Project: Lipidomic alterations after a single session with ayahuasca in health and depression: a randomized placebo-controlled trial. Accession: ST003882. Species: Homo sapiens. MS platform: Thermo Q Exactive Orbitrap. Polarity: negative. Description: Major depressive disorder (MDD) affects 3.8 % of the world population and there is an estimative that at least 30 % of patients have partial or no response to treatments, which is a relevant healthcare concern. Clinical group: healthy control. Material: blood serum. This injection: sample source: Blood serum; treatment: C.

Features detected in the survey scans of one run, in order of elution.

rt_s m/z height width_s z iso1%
177 292.8916 1.7e6 167 - -
180 279.2330 3.6e7 7 1 19
181 361.2361 1.4e6 7 1 23
181 375.2208 1.3e6 7 1 23
182 234.9215 5.6e5 158 - -
184 143.1077 1.3e6 48 - -
185 232.9246 5.4e6 194 - -
189 361.1873 1.1e7 6 1 20
189 301.1661 1.0e7 6 1 15
189 337.1428 5.8e5 6 1 16
189 347.1716 5.8e5 6 1 17
190 329.2486 6.4e5 9 1 20
196 169.9288 1.1e6 206 - -
202 217.0390 7.0e5 62 1 12
203 218.0063 5.1e6 46 1 17
203 202.9875 3.2e6 246 1 6
203 374.9922 3.2e6 32 1 12
203 283.0287 2.7e6 22 1 15
203 187.0099 1.1e6 24 1 14
203 456.9955 8.1e5 39 - -
203 238.9896 6.1e5 21 - -
203 352.9291 5.7e5 78 - -
204 201.0256 2.9e7 22 1 10
204 236.9923 4.0e6 21 - -
204 359.0148 2.5e6 15 1 20
204 254.9487 2.1e6 23 - -
204 267.2331 6.4e5 8 1 17
205 210.9317 7.8e5 203 - -
205 237.9924 6.1e5 20 1 13
207 313.9310 2.6e6 167 - -
207 286.9121 2.2e6 183 - -
207 220.9959 1.5e6 54 - -
207 270.9261 6.1e5 57 - -
211 391.9083 8.8e5 117 - -
215 364.8891 6.4e5 118 - -
217 208.9347 2.0e6 188 - -
221 305.2486 7.4e5 7 1 25
222 143.1077 1.2e6 9 - -
222 235.9536 1.2e6 200 - -
229 361.2597 2.1e6 7 1 21
240 337.2361 2.3e6 8 1 21
240 351.2208 2.2e6 8 1 20
240 413.2221 8.6e5 7 1 26
241 255.2330 6.3e7 8 1 18
243 288.9091 9.9e5 171 - -
259 143.1077 1.4e6 58 - -
267 281.2487 1.0e8 6 1 20
267 377.2365 4.1e6 7 1 21
267 363.2518 3.8e6 6 1 23
267 439.2378 1.1e6 6 1 20
273 167.9317 3.3e6 206 - -
279 142.0206 1.4e6 4 - -
280 269.2488 1.3e6 12 1 16
290 307.2643 8.4e5 6 1 21
296 269.2488 2.5e6 7 1 15
307 389.3092 1.8e6 59 1 27
311 375.1849 1.8e6 7 1 26
311 546.2593 7.6e5 55 - -
312 671.2679 5.5e5 6 1 45
313 695.3121 1.3e7 5 1 37
313 389.2911 1.1e7 6 1 23
313 365.2464 1.2e6 6 1 19
314 681.2966 6.1e5 5 1 30
325 442.2656 3.0e6 8 - -
326 339.2000 8.1e5 9 1 20
327 375.2754 7.0e6 5 1 19
327 311.1687 1.5e6 7 1 22
327 353.0139 1.0e6 9 1 25
327 293.1758 6.0e5 6 - -
327 389.2911 2.7e8 6 1 24
327 365.2464 2.7e7 6 1 20
327 441.2630 1.1e7 8 - -
327 443.2594 4.2e6 7 1 26
327 124.9914 2.2e6 9 - -
327 317.0370 1.4e6 7 - -
327 537.3469 1.0e6 7 1 33
327 377.0582 6.8e5 7 1 24
327 452.2943 6.7e5 7 1 18
327 297.1529 6.2e5 8 1 19
328 112.9857 1.3e6 32 - -
329 380.0326 6.2e5 10 1 27
330 112.9857 1.2e6 9 - -
330 519.2789 8.7e5 10 1 36
331 143.1077 1.5e6 110 - -
336 578.3464 1.6e6 10 1 32
343 167.9317 3.1e6 114 - -
346 169.9288 9.8e5 114 - -
352 283.2643 5.3e7 7 1 19
352 379.2521 1.9e6 7 1 22
352 365.2672 1.9e6 7 1 28
357 235.9536 8.7e5 152 - -
369 309.2800 6.5e5 8 1 24
381 554.3463 1.1e6 10 1 34
381 403.3065 6.4e5 7 1 20
392 286.9121 1.6e6 158 - -
421 146.9659 1.8e7 115 - -
421 554.3462 8.6e6 10 1 29
422 636.3494 6.2e5 10 1 33
424 119.9470 9.4e5 118 - -
425 417.3222 7.4e6 7 1 24
425 393.2778 7.8e5 8 1 22
431 313.9310 1.6e6 117 - -
433 580.3620 1.1e6 12 1 40
447 112.9856 1.4e6 10 - -
447 420.2968 9.2e5 7 - -
447 393.2779 2.4e7 7 1 22
447 353.0138 9.8e5 8 1 22
448 417.3223 1.6e8 7 1 25
448 403.3066 4.6e6 7 1 24
449 441.2630 1.4e7 7 1 27
449 519.2789 1.4e6 10 1 30
450 112.9857 1.7e6 8 - -
450 380.0325 7.5e5 8 - -
450 618.2987 7.0e5 9 1 48
450 591.2801 5.5e5 7 1 50
450 540.3211 6.7e5 10 1 47
457 167.9317 2.6e6 30 - -
459 146.9659 1.6e7 45 - -
459 169.9288 8.3e5 31 - -
480 546.2591 2.2e6 51 1 36
486 761.5817 2.6e6 38 1 50
486 845.6116 9.7e5 52 - -
487 311.2956 9.6e5 7 1 21
488 683.5945 9.7e5 50 - -
490 465.2729 7.9e5 16 - -
490 465.2802 6.0e5 16 - -
490 519.2400 1.3e6 88 - -
495 468.2818 4.5e7 83 1 28
495 521.2372 6.8e5 35 - -
496 844.6083 1.5e6 57 - -
496 491.2437 8.5e5 77 - -
496 833.5198 8.3e5 5 1 38
496 520.2413 5.6e5 67 - -
497 471.2817 6.8e5 52 - -
498 489.2474 2.0e6 83 - -
499 112.9857 2.2e6 33 - -
499 840.5768 5.5e5 27 - -
505 465.2729 1.3e6 7 - -
505 465.2802 1.0e6 7 - -
506 506.2432 1.2e6 7 1 37
507 443.2476 1.0e7 7 1 30
507 479.2242 1.7e6 7 1 34
507 503.2140 1.2e6 7 - -
508 465.3347 1.2e6 5 - -
514 406.2891 2.0e6 64 - -
518 389.3094 9.7e6 58 - -
518 543.2849 2.6e6 63 - -
518 459.3282 5.5e5 37 - -
519 483.2637 8.7e5 62 - -
519 421.3092 5.7e5 4 - -
520 445.3537 5.1e6 6 1 31
520 686.5687 5.8e5 17 - -
520 835.5354 1.2e6 7 1 53
520 365.2663 6.4e5 53 - -
522 547.3130 7.6e5 59 - -
523 124.9914 2.1e6 67 - -
523 465.3076 2.7e8 69 1 34
523 441.2632 2.7e7 74 1 27
523 451.2921 1.5e7 67 - -
523 405.2862 7.1e6 69 - -
523 591.2799 5.5e6 60 - -
523 519.2791 4.3e6 74 - -
523 593.2770 2.9e6 61 1 44
523 390.3126 2.3e6 54 1 17
523 112.9857 2.2e6 49 - -
523 661.5260 1.1e6 46 - -
523 544.2866 9.5e5 61 - -
524 396.3480 1.2e6 6 - -
524 490.2511 5.9e5 69 - -
524 372.3040 5.6e5 6 1 32
525 479.3226 1.1e6 83 - -
526 520.2821 1.4e6 69 - -
526 592.2818 2.2e6 69 - -
526 690.5607 8.5e5 29 - -
527 885.5505 5.3e6 5 1 48
527 465.2729 1.7e6 46 1 36
527 465.2802 1.4e6 30 1 38
527 469.3113 6.7e5 51 - -
528 494.3415 1.6e6 107 - -
528 580.3391 9.3e5 6 1 35
528 517.2657 1.4e6 6 1 43
528 603.2511 7.4e5 52 - -
529 689.5581 1.5e6 38 - -
529 775.6136 6.8e5 6 1 49
530 861.5502 1.8e6 6 1 56
531 466.3443 6.1e5 66 - -
534 453.2890 1.1e6 65 - -
535 493.3386 4.8e6 106 - -
535 543.2296 7.0e5 47 - -
535 465.5816 5.4e5 29 - -
536 853.5899 7.7e5 36 1 67
537 452.2950 4.4e6 69 - -
537 465.3519 6.8e5 63 1 27
537 509.3593 5.5e5 14 - -
538 444.2628 2.6e6 74 - -
539 539.3253 6.9e5 49 - -
539 465.3422 1.9e6 68 - -
539 465.3348 1.0e6 4 - -
539 601.3088 9.0e5 95 - -
539 887.5663 7.3e5 6 1 83
